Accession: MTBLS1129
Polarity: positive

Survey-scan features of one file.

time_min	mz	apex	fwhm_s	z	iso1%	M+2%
6.13	273.646	9.3e3	3	2	24	-
6.13	386.327	6.7e3	3	1	30	-
6.14	448.340	4.7e4	3	1	24	4
6.14	479.263	1.4e4	3	-	-	-
6.14	349.322	1.8e4	3	1	21	-
6.15	246.623	2.3e4	3	2	22	-
6.15	492.240	1.8e4	3	1	18	-
6.15	530.319	5.7e3	4	1	29	-
6.15	476.274	2.2e4	3	1	21	-
6.15	449.198	9.5e3	3	1	20	-
6.15	546.354	5.8e3	3	-	-	-
6.16	570.354	1.2e4	3	1	28	-
6.16	279.233	1.9e4	4	-	-	-
6.17	462.298	3.6e4	3	1	20	3
6.17	494.289	6.3e3	2	2	58	-
6.17	496.567	8.6e4	3	1	11	-
6.17	104.107	8.0e4	4	1	5	-
6.17	580.292	7.5e4	3	1	26	5
6.17	184.073	3.1e4	3	-	-	-
6.17	309.625	2.8e4	3	2	28	-
6.17	496.740	2.8e4	2	-	-	-
6.17	515.312	2.1e4	2	2	54	-
6.17	597.281	2.0e4	3	1	28	5
6.17	603.298	1.7e4	3	1	28	-
6.17	240.099	1.4e4	3	-	-	-
6.17	518.555	1.2e4	2	-	-	-
6.17	276.654	1.1e4	4	2	29	-
6.17	336.222	1.1e4	3	-	-	-
6.17	459.248	1.1e4	3	1	25	-
6.17	564.315	9.0e3	3	1	35	22
6.17	280.170	7.4e3	3	2	43	-
6.17	502.345	6.9e3	2	1	29	-
6.18	534.292	2.1e4	2	1	22	10
6.18	301.634	9.2e3	3	2	40	-
6.21	272.936	7.6e3	9	-	-	-
6.22	259.631	5.6e3	4	2	27	-
6.23	474.357	5.5e3	3	1	32	-
6.24	369.350	5.5e4	77	-	-	-
6.24	504.308	1.9e4	3	1	26	-
6.25	124.086	2.8e4	69	-	-	-
6.25	303.231	1.0e4	4	1	21	-
6.25	184.002	9.7e3	4	-	-	-
6.25	90.507	1.2e4	44	-	-	-
6.25	796.541	1.2e4	3	1	41	11
6.26	642.358	2.6e4	3	1	25	6
6.26	340.657	6.6e3	3	2	33	-
6.26	292.653	1.1e4	3	2	35	-
6.26	319.653	7.2e3	3	2	30	-
6.27	269.210	8.6e4	3	1	13	-
6.27	752.515	7.3e4	3	1	34	8
6.27	546.355	6.6e4	3	1	23	-
6.27	600.351	4.0e4	3	1	22	5
6.27	757.469	9.3e3	4	-	-	-
6.27	568.337	5.9e4	1	1	23	-
6.27	462.298	2.8e4	5	-	-	-
6.27	530.324	1.8e4	3	1	25	-
6.27	725.553	1.0e4	2	1	46	-
6.27	279.092	8.7e3	12	1	20	-
6.27	151.096	7.9e3	2	-	-	-
6.27	316.231	6.8e3	4	-	-	-
6.27	274.602	5.7e3	2	-	-	-
6.27	561.146	5.7e3	2	-	-	-
6.27	782.564	5.6e3	2	1	38	-
6.28	357.261	3.5e4	3	1	18	-
6.28	291.254	3.5e4	2	1	15	-
6.28	538.244	3.1e4	2	1	28	-
6.28	255.628	3.0e4	3	2	23	-
6.28	555.234	1.3e4	2	-	-	-
6.28	288.600	1.2e4	3	-	-	-
6.28	336.308	1.0e4	2	1	19	-
6.28	560.224	8.9e3	2	-	-	-
6.28	265.596	8.0e3	3	-	-	-
6.28	622.196	6.7e3	2	1	31	-
6.28	553.214	6.5e3	3	1	28	-
6.28	329.209	5.9e3	3	-	-	-
6.28	389.303	5.5e3	4	-	-	-
6.28	473.268	8.7e4	2	2	46	-
6.28	454.679	5.9e4	2	1	27	-
6.28	945.522	5.2e4	2	1	38	10
6.28	247.125	3.9e4	3	-	-	-
6.28	454.788	3.5e4	2	-	-	-
6.28	335.278	2.7e4	3	-	-	-
6.28	490.222	2.5e4	3	1	18	-
6.28	433.231	2.3e4	2	1	18	-
6.28	907.576	2.0e4	2	1	40	12
6.28	472.214	1.5e4	3	-	-	-
6.28	492.742	1.3e4	2	-	-	-
6.28	510.215	1.3e4	3	1	36	41
6.28	465.277	1.1e4	2	2	51	-
6.28	484.251	1.0e4	2	2	56	-
6.28	436.495	8.6e3	2	-	-	-
6.28	718.884	8.1e3	2	2	67	-
6.28	393.238	6.7e3	3	1	20	-
6.28	431.187	6.5e3	3	-	-	-
6.28	476.497	6.3e3	2	-	-	-
6.29	314.278	2.8e4	2	-	-	-
6.29	282.277	2.2e4	3	1	16	-
6.29	603.297	2.1e4	2	1	22	-
6.29	929.547	8.0e3	2	1	58	-
6.29	713.442	2.9e4	3	1	33	7
6.29	502.348	2.1e4	2	-	-	-
6.29	739.904	1.2e4	2	2	78	-
6.30	513.262	3.0e4	2	2	40	-
6.30	486.300	2.9e4	3	2	59	-
6.30	971.594	1.3e4	2	1	57	22
6.30	505.275	1.2e4	3	2	42	-
6.30	472.768	1.1e4	3	-	-	-
6.30	463.761	8.2e3	3	2	42	-
6.30	494.518	6.4e3	2	-	-	-
6.30	988.069	6.0e3	2	-	-	-
6.30	474.748	5.5e3	3	-	-	-
6.31	987.569	8.7e4	2	1	42	9
6.31	669.418	5.0e4	3	1	29	6
6.31	993.119	1.4e4	2	1	33	-
6.31	503.277	1.3e4	2	-	-	-
6.31	752.942	1.3e4	3	1	34	-
6.31	760.927	6.7e3	2	2	78	-
6.31	792.424	6.0e3	3	2	92	-
6.31	647.436	5.8e3	4	-	-	-
6.31	685.392	5.7e3	3	1	32	-
6.31	506.277	5.5e3	3	-	-	-
6.31	259.658	1.7e4	2	2	41	-
6.31	258.643	1.1e4	2	-	-	-
6.31	582.297	8.2e3	1	-	-	-
6.31	277.669	7.4e3	2	2	34	-
6.32	496.972	6.4e4	3	-	-	-
6.32	498.109	5.7e4	2	-	-	-
6.32	184.073	4.0e4	4	1	6	-
6.32	524.300	3.4e4	3	2	34	-
6.32	991.989	2.8e4	2	1	16	-
6.32	267.943	2.3e4	3	-	-	-
6.32	502.104	1.9e4	2	-	-	-
6.32	500.850	1.7e4	2	-	-	-
6.32	499.531	1.5e4	2	-	-	-
6.32	177.957	1.4e4	5	-	-	-
6.32	517.312	1.2e4	3	2	35	-
6.32	482.735	1.1e4	3	2	45	-
6.32	297.148	1.0e4	4	2	36	-
6.32	771.963	8.1e3	2	2	75	-
6.32	926.517	5.8e3	3	1	45	-
6.32	291.618	5.3e3	4	2	29	-
6.32	459.248	9.7e4	4	1	17	-
6.32	507.320	9.4e4	3	2	58	-
6.32	625.389	6.7e4	3	1	25	4
6.32	515.545	3.4e4	2	-	-	-
6.32	280.170	3.3e4	4	-	-	-
6.32	754.987	3.0e4	3	2	91	-
6.32	356.528	2.9e4	3	3	60	-
6.32	289.177	1.9e4	4	2	42	-
6.32	522.795	1.7e4	3	1	17	-
6.32	997.675	1.7e4	3	1	42	13
6.32	595.258	1.6e4	4	1	26	-
6.32	269.643	1.6e4	4	2	31	-
6.32	525.300	1.5e4	3	2	39	-
6.32	342.336	9.2e3	3	1	21	-
6.32	351.200	8.9e3	3	3	70	-
6.32	374.188	8.8e3	4	2	40	-
6.32	564.772	7.8e3	3	-	-	-
6.32	543.273	7.7e3	3	2	55	-
6.32	485.776	6.7e3	3	-	-	-
6.32	641.367	6.6e3	4	-	-	-
6.32	521.637	6.2e3	3	3	68	-
6.33	276.650	7.1e4	5	2	27	-
6.33	526.300	4.8e4	3	2	54	-
6.33	765.979	3.7e4	3	2	82	-
6.33	564.315	2.7e4	4	1	27	-
6.33	502.285	2.5e4	2	-	-	-
6.33	534.789	1.1e4	3	1	30	13
6.33	565.782	1.1e4	3	2	52	-
6.33	557.287	7.9e3	3	-	-	-
6.33	326.111	6.2e3	4	2	42	-
6.33	518.555	9.0e4	4	1	5	-
6.33	597.282	4.1e4	4	-	-	-
6.33	301.633	1.6e4	5	2	42	-
6.33	797.476	1.5e4	3	2	75	-
6.33	475.213	1.5e4	4	-	-	-
6.33	557.797	1.3e4	4	2	48	-
6.33	805.464	1.1e4	3	2	76	-
6.33	788.983	8.2e3	3	2	90	-
6.33	603.409	7.5e3	4	-	-	-
6.34	309.625	5.5e4	5	2	28	-
6.34	518.732	2.7e4	4	-	-	-
6.34	598.278	1.3e4	4	-	-	-
6.34	775.984	9.4e3	3	2	89	-
6.34	240.099	6.9e3	5	-	-	-
6.34	581.366	7.4e4	3	1	26	4
6.34	528.320	3.2e4	2	2	43	-
6.34	318.613	1.0e4	5	2	26	-
6.34	450.357	1.0e4	2	1	28	-
6.34	602.273	8.9e3	5	-	-	-
6.34	318.118	7.9e3	5	-	-	-
6.34	586.303	7.2e3	4	-	-	-
6.35	603.297	2.2e4	2	1	19	6
6.35	559.383	1.3e4	4	-	-	-
6.35	544.337	9.8e4	2	1	21	-
6.35	280.657	5.1e4	3	2	32	-
6.35	522.589	1.6e4	2	-	-	-
6.35	576.655	9.0e3	2	-	-	-
6.35	366.336	6.7e3	3	1	24	-
6.35	570.354	6.4e3	3	1	26	-
